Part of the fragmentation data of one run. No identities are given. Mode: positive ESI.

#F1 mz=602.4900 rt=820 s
m/z,relative abundance
127.1128,0.77
195.1353,0.42
217.1457,0.35
263.2360,0.33
300.2447,0.56
305.2471,0.35
320.2498,0.84
320.2671,1.00
322.1681,0.37
325.2008,0.44
340.1883,0.39
348.2486,0.63

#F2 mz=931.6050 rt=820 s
m/z,relative abundance
154.0151,1.00
239.1211,0.83
577.4158,0.83
783.6124,0.83
890.9156,0.79
904.5226,0.75

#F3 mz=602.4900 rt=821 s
m/z,relative abundance
111.0772,0.53
177.1149,0.71
241.1280,0.56
261.1951,0.56
377.1948,0.56
457.2282,0.68
459.2822,0.62
471.2866,0.79
528.4844,0.79
533.0822,1.00
543.4940,0.88
584.5322,0.62
586.3763,0.59

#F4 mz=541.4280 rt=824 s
m/z,relative abundance
124.9273,0.56
177.1161,1.00
199.1734,0.56
209.1483,0.53
281.2339,0.88
283.2715,0.53
285.2953,0.53
324.2404,0.68
328.1992,0.56
441.8109,0.59

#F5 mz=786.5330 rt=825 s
m/z,relative abundance
176.1508,0.04
181.0946,0.04
263.1421,0.05
317.1761,0.04
361.9099,0.26
369.3789,0.06
479.2791,0.04
500.4128,0.03
563.4649,0.04
723.7139,0.06
730.4020,0.04
759.4514,0.03
786.5402,1.00

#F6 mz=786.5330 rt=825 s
m/z,relative abundance
97.0588,0.08
123.0443,0.06
123.1120,0.04
163.1071,0.04
259.1935,0.05
317.2830,0.04
334.2387,0.04
385.2523,0.04
391.7301,0.03
559.3898,0.04
583.4552,0.04
750.5915,0.03
759.4185,0.06
786.5335,1.00

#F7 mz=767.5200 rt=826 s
m/z,relative abundance
151.1503,0.06
386.8481,0.05
409.2716,0.06
439.3459,0.05
445.2775,0.07
563.4635,0.12
619.5083,0.05
623.4053,0.06
731.5064,0.05
767.5264,1.00

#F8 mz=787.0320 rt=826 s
m/z,relative abundance
461.2957,0.60
477.0114,0.87
485.3048,0.96
527.4023,1.00
544.4348,0.48
593.5113,0.79
609.3671,0.50
714.3701,0.54
746.9631,0.60

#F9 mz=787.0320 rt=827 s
m/z,relative abundance
173.1603,0.10
309.1084,0.09
368.3857,0.12
369.3209,0.09
429.2007,0.09
443.2863,0.10
468.4118,0.20
488.3321,0.10
725.5879,0.12
787.0324,1.00

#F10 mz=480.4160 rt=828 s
m/z,relative abundance
109.0984,0.05
109.1079,0.09
111.0333,0.05
111.0405,0.10
111.0466,0.13
112.0546,0.05
128.0711,0.50
182.1558,0.21
192.1456,0.05
210.1486,1.00
211.1485,0.13
283.1682,0.05
315.1628,0.04
423.1290,0.05
462.4012,0.06

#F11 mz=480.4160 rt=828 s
m/z,relative abundance
82.0673,0.05
100.0716,0.06
111.0431,0.12
111.0487,0.08
128.0699,0.40
128.0790,0.14
182.1526,0.17
210.1485,1.00
211.1531,0.09
228.1694,0.04
251.1078,0.05
275.1547,0.06

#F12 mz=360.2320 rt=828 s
m/z,relative abundance
116.0488,0.27
116.0604,1.00
131.0862,0.33
166.0912,0.33
319.0616,0.82

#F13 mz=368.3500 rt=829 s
m/z,relative abundance
72.0794,0.29
100.0790,0.83
102.0905,0.22
102.0973,1.00
130.1233,0.40
135.0777,0.26
158.1546,0.28
181.1601,0.28
198.1107,0.69
251.2396,0.26
255.1652,0.28
284.2273,0.29
294.1827,0.25
296.0008,0.26
297.1973,0.28
309.1692,0.33
310.2310,0.64

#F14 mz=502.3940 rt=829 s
m/z,relative abundance
109.0966,0.16
133.0688,0.17
135.0882,0.85
236.1430,0.20
277.1548,0.20
277.1761,0.27
278.1753,0.15
295.1781,1.00
296.1746,0.15
324.3126,0.15
442.1451,0.80
463.2581,0.17
468.3000,0.15

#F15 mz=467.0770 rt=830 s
m/z,relative abundance
119.9568,0.42
133.0835,0.28
133.0906,0.77
149.1309,0.30
155.1459,0.80
177.1113,0.42
227.2010,0.40
269.2237,0.30
281.1979,1.00
283.1779,0.33
421.1910,0.33

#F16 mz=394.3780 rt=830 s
m/z,relative abundance
312.3266,1.00
313.3261,0.11

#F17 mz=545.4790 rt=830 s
m/z,relative abundance
151.0928,0.26
185.1395,0.29
188.1569,0.38
203.1781,0.28
215.1860,0.26
219.2124,0.26
291.2365,0.28
345.2338,0.42
460.5078,0.26
461.3715,0.28
471.4127,0.29
487.2426,0.58
529.2153,1.00

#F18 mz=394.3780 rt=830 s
m/z,relative abundance
88.0798,0.05
312.3293,1.00
313.3282,0.16

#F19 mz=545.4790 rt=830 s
m/z,relative abundance
261.1752,0.33
347.3091,0.41
431.3481,0.31
462.7908,0.31
489.3678,0.63
500.2939,0.31
545.4807,1.00

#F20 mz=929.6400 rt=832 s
m/z,relative abundance
109.0666,0.76
133.0837,0.47
186.1193,1.00
187.1536,0.63
201.7858,0.53
761.5027,0.58
823.5251,0.50
870.7050,0.58
885.3728,0.71
912.8728,0.53

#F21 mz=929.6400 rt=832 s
m/z,relative abundance
231.0674,0.72
264.1901,0.96
293.1524,0.80
461.5316,0.80
508.5898,0.72
912.6061,1.00

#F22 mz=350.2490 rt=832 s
m/z,relative abundance
79.0499,0.48
125.0165,0.62
161.0931,0.58
249.1071,0.40
249.1560,0.56
251.1561,0.54
252.0786,0.42
278.1866,0.37
280.1745,1.00
281.0971,0.37
282.2256,0.48
292.2605,0.50
300.2223,0.40
317.8801,0.42
333.2020,0.52

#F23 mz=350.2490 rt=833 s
m/z,relative abundance
89.0555,0.40
163.0692,0.30
187.0057,0.30
202.1363,0.40
211.1478,0.33
212.1650,0.55
235.0843,0.35
249.1189,0.35
259.1050,0.35
261.1401,1.00
277.1384,0.33
293.1403,0.30
304.3036,0.52
333.2083,0.30
350.2441,0.93

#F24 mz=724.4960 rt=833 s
m/z,relative abundance
133.0909,0.10
244.1045,0.05
440.1964,0.10
511.2618,0.09
511.2831,0.06
539.5891,0.05
552.3373,0.09
557.3576,0.10
567.3293,0.15
567.3472,0.19
623.3846,0.38
623.4277,0.10
624.3977,0.22
643.9702,0.05
661.4256,0.06
679.4505,1.00
679.4857,0.11
680.4500,0.18
680.4726,0.12
681.4378,0.05
722.5862,0.06
724.5037,0.10

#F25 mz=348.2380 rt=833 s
m/z,relative abundance
85.0637,0.90
95.0457,1.00
191.1017,0.90
208.1070,0.95
262.1614,0.95

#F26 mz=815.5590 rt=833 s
m/z,relative abundance
291.2703,0.06
327.2738,0.06
395.3388,0.07
415.3502,0.07
433.1803,0.06
509.3930,0.12
604.4461,0.06
608.9321,0.06
646.9426,0.09
700.5713,0.07
702.5098,0.06
729.5599,0.05
733.9337,0.06
770.5084,0.06
771.7097,0.05
800.6418,0.07
815.5584,1.00

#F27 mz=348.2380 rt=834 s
m/z,relative abundance
123.0788,0.37
179.1109,0.54
221.0730,0.45
235.1538,0.36
251.1479,1.00
303.1773,0.43
306.2274,0.54
308.1350,0.43
329.0211,0.50
331.1934,0.52
348.2361,0.61

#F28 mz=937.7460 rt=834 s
m/z,relative abundance
311.3254,0.07
387.2588,0.09
387.3190,0.06
413.2968,0.10
415.2965,0.06
430.0822,0.06
485.4563,0.06
621.4076,0.06
682.5363,0.07
698.8127,0.06
751.4642,0.11
815.9642,0.09
884.7633,0.08
937.7525,1.00

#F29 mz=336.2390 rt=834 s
m/z,relative abundance
77.0428,0.52
179.9260,1.00
210.1379,0.80
212.1037,0.38
235.1291,0.41
235.1681,0.28
265.1172,0.52
275.1591,0.44
291.1170,0.31
294.3109,0.31
306.2351,0.28

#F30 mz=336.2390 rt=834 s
m/z,relative abundance
129.0635,0.50
177.0272,0.39
177.0989,0.63
189.1185,0.46
190.1337,0.43
191.1064,0.46
207.0949,0.46
219.1791,0.63
224.1391,0.43
300.2700,0.54
304.2042,0.43
307.2497,0.83
320.2890,1.00
321.2457,0.46

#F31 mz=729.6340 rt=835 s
m/z,relative abundance
285.1092,0.41
291.2162,0.41
341.2689,0.37
365.2694,1.00
370.3072,0.59
387.2555,0.41
496.3654,0.41
503.3075,0.49
503.4665,0.41
515.3286,0.43
564.0787,0.43
603.2793,0.39
605.4095,0.65
669.4384,0.47
683.5079,0.55

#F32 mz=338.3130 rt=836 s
m/z,relative abundance
95.0913,0.46
100.0899,0.54
114.0889,0.59
122.1040,0.46
163.1424,0.46
193.1255,0.54
207.1382,0.54
209.1286,0.46
225.1459,0.54
226.1600,0.56
235.0586,0.95
254.1875,0.46
282.0555,0.51
282.2263,1.00

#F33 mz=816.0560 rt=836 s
m/z,relative abundance
121.0992,0.04
404.2675,0.03
411.3220,0.04
489.3564,0.06
545.6959,0.04
680.4105,0.04
730.6140,0.03
745.6871,0.04
775.3980,0.04
780.5178,0.04
790.5988,0.05
816.0613,1.00

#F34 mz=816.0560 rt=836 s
m/z,relative abundance
224.9832,0.06
410.1534,0.06
677.4706,0.07
742.5154,0.08
749.0114,0.06
802.2897,0.06
816.0487,1.00

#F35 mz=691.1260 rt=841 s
m/z,relative abundance
358.0662,0.36
359.0786,0.30
377.1429,0.34
391.2258,0.39
393.0946,0.34
422.2484,0.38
447.3911,0.81
529.7846,0.38
555.0834,0.30
565.2131,0.30
577.5060,0.39
588.9100,0.28
591.8771,0.47
674.4504,0.30
691.1274,1.00

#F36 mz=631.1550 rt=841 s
m/z,relative abundance
225.2586,0.12
229.1503,0.15
283.0587,0.07
474.4270,0.08
504.7515,0.11
576.2891,0.06
578.5153,0.11
590.4635,0.06
631.1614,1.00

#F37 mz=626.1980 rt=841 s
m/z,relative abundance
261.2669,0.06
266.9896,0.04
281.0470,0.36
281.0624,0.09
282.0508,0.07
341.0058,0.06
341.0192,0.10
341.0378,0.09
355.0604,0.23
355.0756,1.00
356.0571,0.04
356.0799,0.11
371.1047,0.08
372.0932,0.05
373.0877,0.05
430.1073,0.05
504.3831,0.05

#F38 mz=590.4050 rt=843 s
m/z,relative abundance
210.1139,0.85
335.3323,0.32
572.3630,0.39
573.4492,0.34
590.3981,1.00

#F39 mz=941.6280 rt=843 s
m/z,relative abundance
486.9723,0.90
754.6046,0.86
854.9395,1.00

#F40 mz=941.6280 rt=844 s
m/z,relative abundance
101.0719,0.05
279.0952,0.08
594.5549,0.10
650.6959,0.10
689.2540,0.08
757.6646,0.14
801.6992,0.07
810.6754,0.07
941.6399,1.00

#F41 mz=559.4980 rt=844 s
m/z,relative abundance
79.0556,0.49
104.9976,0.56
116.0522,0.44
175.1426,0.44
242.1515,0.46
285.2302,0.46
326.1790,0.44
332.8959,1.00
360.2712,0.51
371.2177,0.46
469.2735,0.44
471.2192,0.80
519.2603,0.49

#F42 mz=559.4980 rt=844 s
m/z,relative abundance
107.0861,0.30
157.0962,0.28
234.1672,0.39
243.0604,0.38
277.0451,0.30
307.1904,0.31
326.1543,0.28
355.9105,0.31
476.9734,1.00
489.3095,0.50
501.4557,0.33
532.2479,0.33
549.4576,0.30

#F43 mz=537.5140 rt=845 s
m/z,relative abundance
156.1746,1.00
157.1752,0.16
157.1848,0.05
239.1564,0.04
465.3243,0.04

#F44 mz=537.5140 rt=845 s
m/z,relative abundance
156.1729,1.00
156.1814,0.30
157.1828,0.12
266.2137,0.06
291.2028,0.07
310.3185,0.04
338.3485,0.08
520.2916,0.04

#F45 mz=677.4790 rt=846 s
m/z,relative abundance
249.9888,0.46
255.2034,0.36
291.8788,1.00
330.2363,0.46
371.2501,0.48
415.2050,0.42
429.2618,0.40
519.1136,0.38
546.4493,0.44
550.3914,0.40
616.2503,0.36

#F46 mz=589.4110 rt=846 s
m/z,relative abundance
89.0588,0.15
249.1473,0.13
356.1472,0.13
363.2924,0.13
431.1347,0.13
447.3520,0.17
544.4099,0.16
589.4069,1.00

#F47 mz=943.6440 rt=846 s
m/z,relative abundance
425.2962,0.33
533.5800,0.30
547.4598,0.31
629.4753,0.28
711.1838,0.39
818.1898,1.00
888.6719,0.36
895.3875,0.28
902.9971,0.30

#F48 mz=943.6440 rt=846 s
m/z,relative abundance
127.0720,0.05
487.2367,0.10
700.5764,0.08
789.4548,0.04
899.5981,0.05
943.6488,1.00

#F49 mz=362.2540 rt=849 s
m/z,relative abundance
105.9526,1.00
123.0278,0.38
165.0918,0.46
177.0807,0.65
179.1033,0.85
207.0566,0.42
222.1353,0.46
235.1361,0.44
275.1628,0.77
289.1388,0.38
305.1261,0.46
321.2370,0.42
344.2844,0.52

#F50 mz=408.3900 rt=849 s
m/z,relative abundance
88.0775,0.05
104.1131,0.11
145.0964,0.04
151.0941,0.04
171.1232,0.06
183.1228,0.05
308.2816,0.09
326.3429,1.00
327.3429,0.29

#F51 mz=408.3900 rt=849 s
m/z,relative abundance
111.1174,0.10
133.0881,0.05
195.1458,0.05
225.0789,0.05
293.2652,0.05
326.3410,1.00
327.3401,0.22
327.3527,0.05
334.3333,0.05
347.2305,0.09

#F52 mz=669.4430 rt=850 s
m/z,relative abundance
193.0668,0.15
233.1770,0.14
388.6617,0.11
445.6573,0.13
585.4315,0.12
607.5956,0.10
610.4065,0.10
613.3602,0.10
625.3311,0.10
629.4514,0.11
632.3266,0.11
633.4908,0.23
669.4487,1.00

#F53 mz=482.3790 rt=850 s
m/z,relative abundance
133.0897,0.14
143.0840,0.05
177.0993,0.05
177.1123,0.08
189.0130,0.05
204.1294,0.05
271.0535,0.05
283.1675,0.05
283.1765,0.06
285.2669,0.07
309.2827,0.05
315.1506,0.06
441.2733,0.08
441.2993,1.00
441.3194,0.19
442.2512,0.06
442.2992,0.20
445.7759,0.06

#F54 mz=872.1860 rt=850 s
m/z,relative abundance
302.7047,0.64
430.3025,0.94
624.3669,1.00
628.4619,0.56
705.3899,0.92
796.4041,0.67
799.7679,0.78
837.5187,0.50

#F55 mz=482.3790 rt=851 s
m/z,relative abundance
133.0816,0.05
133.0883,0.05
141.1342,0.11
163.0985,0.08
334.3363,0.07
436.2122,0.08
441.2814,0.20
441.2990,1.00
442.2745,0.05
442.2916,0.16
442.3114,0.10

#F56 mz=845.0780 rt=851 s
m/z,relative abundance
235.1549,0.04
295.1068,0.05
617.4191,0.06
682.6168,0.04
689.0895,0.05
764.9132,0.06
798.8607,0.04
818.5093,0.08
826.8007,0.04
840.7351,0.04
845.0780,1.00

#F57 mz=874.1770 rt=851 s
m/z,relative abundance
221.0807,0.08
221.0900,0.07
309.1656,0.08
318.2085,0.07
440.2407,0.07
703.5368,0.07
751.5178,0.18
772.5283,0.30
793.4576,0.07
845.5870,0.10
874.1722,1.00

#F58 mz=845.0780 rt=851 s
m/z,relative abundance
495.1894,0.72
548.4383,0.84
591.3355,0.72
613.6052,0.72
663.3930,1.00
679.7420,0.76
693.5933,0.88

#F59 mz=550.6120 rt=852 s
m/z,relative abundance
100.1102,0.56
279.2357,0.62
282.2817,0.62
348.1715,0.62
383.1738,0.59
425.1827,1.00
433.1434,0.62
439.2199,0.66
510.4522,0.84
532.5280,0.56

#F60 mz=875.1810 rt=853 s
m/z,relative abundance
221.0920,0.06
281.0530,0.04
355.0830,0.10
371.1027,0.20
445.1349,0.08
452.3028,0.07
475.9662,0.04
555.5124,0.04
560.3785,0.04
707.4716,0.05
818.5408,0.04
845.6324,0.05
875.1852,1.00

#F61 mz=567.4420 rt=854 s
m/z,relative abundance
160.9214,0.63
180.1107,0.51
197.1214,0.51
206.1355,0.57
263.1423,0.54
312.2136,0.71
332.9587,0.51
333.2475,0.57
341.1471,0.51
371.3691,1.00
400.2614,0.54
427.8683,0.54

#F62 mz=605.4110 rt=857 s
m/z,relative abundance
377.1630,0.73
378.8780,0.85
490.2037,1.00
528.3864,0.96
532.2615,0.69
565.4785,0.89

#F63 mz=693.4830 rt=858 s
m/z,relative abundance
57.0735,0.03
265.8756,0.02
352.2275,0.02
549.3613,0.04
607.3280,0.02
652.5198,0.02
693.4912,1.00

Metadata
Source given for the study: cover crops
Preparation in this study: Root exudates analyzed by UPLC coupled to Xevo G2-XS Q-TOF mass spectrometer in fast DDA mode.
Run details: material: root exudate
Data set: CoverCrop RootExudates LCMS/MS DDA
